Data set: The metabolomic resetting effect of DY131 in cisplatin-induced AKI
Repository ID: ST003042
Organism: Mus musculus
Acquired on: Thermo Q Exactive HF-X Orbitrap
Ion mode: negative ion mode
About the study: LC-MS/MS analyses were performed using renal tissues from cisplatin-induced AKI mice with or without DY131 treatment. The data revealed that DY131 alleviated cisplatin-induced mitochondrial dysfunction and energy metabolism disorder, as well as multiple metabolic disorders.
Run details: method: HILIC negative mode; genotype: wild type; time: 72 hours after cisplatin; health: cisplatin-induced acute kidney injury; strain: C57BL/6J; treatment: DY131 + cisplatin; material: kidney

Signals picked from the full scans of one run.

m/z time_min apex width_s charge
720.496 1.67 6.7e4 8 -
244.137 1.69 2.1e5 27 1
838.560 1.69 5.5e4 7 -
183.102 1.69 5.0e4 11 -
214.017 1.70 7.5e4 8 -
254.176 1.72 3.0e4 12 -
169.086 1.75 1.0e5 10 -
294.046 1.75 6.7e4 10 -
309.046 1.75 5.5e4 11 -
239.077 1.75 4.4e4 9 -
909.568 1.75 3.6e4 5 -
166.993 1.76 1.3e5 103 -
224.059 1.76 4.8e4 14 -
136.942 1.78 1.3e5 63 -
510.292 1.78 1.0e5 39 -
173.117 1.79 5.7e4 9 -
122.023 1.81 6.3e4 7 -
170.008 1.81 4.4e4 7 -
193.008 1.82 2.8e4 5 -
248.041 1.82 2.2e4 4 -
97.039 1.84 7.6e4 13 -
164.020 1.85 2.0e5 54 -
313.086 1.85 3.5e4 11 -
964.592 1.85 3.0e4 7 -
181.958 1.85 2.5e4 11 -
867.591 1.87 1.5e5 42 -
331.078 1.87 8.2e4 7 -
263.043 1.87 5.3e4 7 -
158.081 1.87 2.6e4 6 -
158.911 1.87 2.4e4 13 -
121.991 1.88 5.6e4 6 -
878.624 1.88 3.4e4 18 -
184.061 1.90 1.0e5 7 -
170.996 1.90 8.3e4 5 -
94.029 1.90 7.3e4 15 -
236.105 1.90 3.0e4 8 -
225.149 1.91 7.7e4 62 -
820.600 1.91 5.2e4 14 -
298.156 1.91 2.8e4 11 -
279.101 1.93 1.1e5 18 -
775.544 1.93 4.8e4 7 -
183.004 1.93 3.6e4 9 -
133.049 1.94 2.4e5 21 -
826.594 1.94 1.5e5 92 1
149.985 1.94 4.0e4 12 -
269.992 1.94 2.9e4 5 -
187.036 1.96 9.3e4 9 -
130.022 1.96 8.6e4 7 -
177.979 1.96 6.7e4 10 -
243.179 1.96 4.8e4 5 -
228.990 1.96 4.7e4 19 -
436.077 1.97 3.0e4 11 -
96.008 1.99 1.6e5 53 -
135.044 1.99 6.2e4 5 -
249.153 1.99 3.3e4 5 -
242.175 2.00 2.6e5 11 -
207.024 2.02 1.3e5 33 -
206.031 2.03 1.7e5 26 -
195.087 2.03 6.9e4 7 -
326.187 2.03 3.5e4 21 -
265.075 2.05 5.1e4 17 -
726.543 2.05 4.7e4 5 -
467.085 2.05 4.4e4 30 -
768.544 2.06 1.5e5 13 -
423.095 2.06 4.6e4 6 -
165.055 2.08 1.1e5 15 -
109.941 2.08 5.7e4 39 -
393.050 2.08 5.1e4 10 -
78.918 2.08 3.8e4 26 -
215.001 2.08 2.7e4 9 -
213.113 2.09 5.8e4 20 -
282.252 2.09 4.0e4 18 -
149.968 2.11 7.5e4 8 -
178.050 2.13 5.5e4 5 -
156.000 2.13 5.1e4 32 -
169.086 2.14 3.1e4 7 -
177.980 2.17 5.5e4 5 -
230.121 2.17 5.2e4 18 -
92.024 2.19 5.8e4 47 -
870.618 2.19 4.9e4 5 -
215.041 2.20 1.6e5 9 -
280.236 2.20 2.9e4 7 -
93.972 2.22 8.1e4 14 -
482.120 2.22 4.5e4 33 -
173.117 2.23 1.1e5 13 -
80.964 2.23 8.4e4 61 -
339.199 2.23 4.6e4 41 -
802.595 2.25 1.7e5 37 -
804.609 2.25 6.1e4 10 -
698.512 2.25 5.7e4 33 -
179.996 2.25 4.6e4 5 -
768.545 2.26 1.5e5 16 -
206.012 2.26 1.0e5 26 -
238.075 2.26 1.0e5 11 -
736.493 2.26 9.8e4 31 -
228.009 2.26 6.1e4 37 -
822.565 2.26 4.4e4 5 -
137.035 2.28 1.3e5 5 -
135.044 2.28 7.5e4 32 -
249.062 2.28 6.2e4 8 -
469.100 2.28 4.2e4 13 -
204.069 2.29 2.4e5 20 -
83.024 2.29 1.3e5 55 -
279.035 2.29 9.1e4 12 -
828.609 2.29 4.5e4 5 -
293.051 2.29 3.6e4 6 -
278.052 2.31 1.7e5 14 -
820.600 2.31 1.1e5 5 -
838.560 2.31 6.8e4 5 -
364.052 2.31 6.6e4 29 -
261.025 2.31 5.5e4 13 -
258.025 2.31 4.6e4 20 -
275.051 2.32 9.0e4 12 -
322.114 2.32 5.0e4 13 -
182.003 2.32 4.1e4 8 -
324.077 2.32 3.8e4 24 -
127.002 2.34 7.6e4 15 -
476.278 2.34 4.3e4 19 -
233.154 2.34 3.3e4 14 -
138.969 2.35 7.2e4 15 -
791.564 2.35 5.7e4 8 -
162.040 2.35 5.7e4 47 -
347.025 2.35 3.8e4 27 -
701.531 2.35 3.2e4 11 -
126.030 2.37 7.5e4 14 -
484.119 2.37 4.4e4 6 -
178.050 2.38 5.9e4 8 -
130.013 2.40 1.4e5 37 -
700.527 2.40 6.0e4 25 -
265.056 2.40 5.8e4 12 -
187.097 2.40 5.0e4 6 -
381.078 2.40 2.9e4 11 -
219.007 2.40 2.8e4 10 -
742.538 2.41 2.2e5 28 1
226.012 2.41 1.9e5 34 -
714.506 2.41 1.4e5 24 1
741.527 2.41 1.4e5 34 -
790.561 2.41 1.4e5 17 -
191.979 2.41 9.7e4 14 -
94.029 2.41 5.8e4 11 -
310.174 2.41 4.9e4 6 -
213.016 2.41 4.4e4 13 -
718.538 2.41 3.9e4 15 -
266.106 2.41 3.3e4 9 -
164.001 2.43 2.4e5 7 -
136.942 2.43 1.4e5 25 -
254.176 2.43 5.3e4 21 -
283.084 2.43 5.3e4 35 -
88.003 2.46 2.6e5 22 -
794.581 2.46 9.5e4 18 -
511.303 2.46 6.4e4 16 -
258.116 2.46 4.3e4 10 -
947.594 2.46 2.6e4 5 -
158.910 2.46 2.2e4 7 -
170.045 2.46 2.0e4 6 -
212.039 2.47 1.0e5 10 -
605.405 2.47 3.4e4 5 -
182.012 2.49 1.1e5 7 -
125.928 2.49 7.1e4 7 -
791.563 2.49 6.8e4 6 -
716.521 2.49 5.4e4 24 -
122.023 2.52 6.6e4 9 -
178.050 2.52 6.1e4 5 -
744.551 2.52 5.0e4 12 -
228.992 2.52 4.7e4 24 -
256.191 2.53 1.8e5 11 -
784.520 2.53 6.8e4 13 -
101.023 2.55 2.6e5 59 -
226.996 2.55 1.6e5 17 -
254.015 2.55 9.2e4 17 -
257.077 2.56 1.8e5 6 -
276.036 2.56 5.5e4 23 -
179.996 2.56 3.9e4 12 -
783.517 2.58 1.8e5 13 -
189.052 2.58 1.3e5 5 -
251.078 2.58 1.1e5 5 -
253.031 2.58 9.3e4 34 -
330.046 2.58 7.7e4 19 -
499.246 2.58 3.9e4 13 -
78.918 2.58 3.7e4 18 -
202.090 2.59 1.7e5 6 -
71.013 2.59 1.6e5 11 -
139.001 2.59 1.2e5 5 -
121.998 2.59 1.2e5 8 -
248.079 2.59 8.5e4 14 -
218.006 2.59 5.9e4 14 -
185.021 2.61 1.9e5 10 -
436.077 2.61 5.0e4 14 -
156.990 2.62 1.3e5 48 -
302.035 2.62 6.6e4 8 -
437.074 2.64 1.6e5 18 -
124.607 2.64 8.7e4 7 -
234.061 2.64 7.8e4 7 -
157.990 2.64 6.6e4 9 -
256.236 2.64 6.1e4 17 -
178.050 2.64 5.9e4 11 -
157.122 2.65 1.5e5 69 -
84.008 2.65 1.2e5 24 -
323.088 2.65 1.2e5 13 -
936.576 2.65 9.5e4 4 -
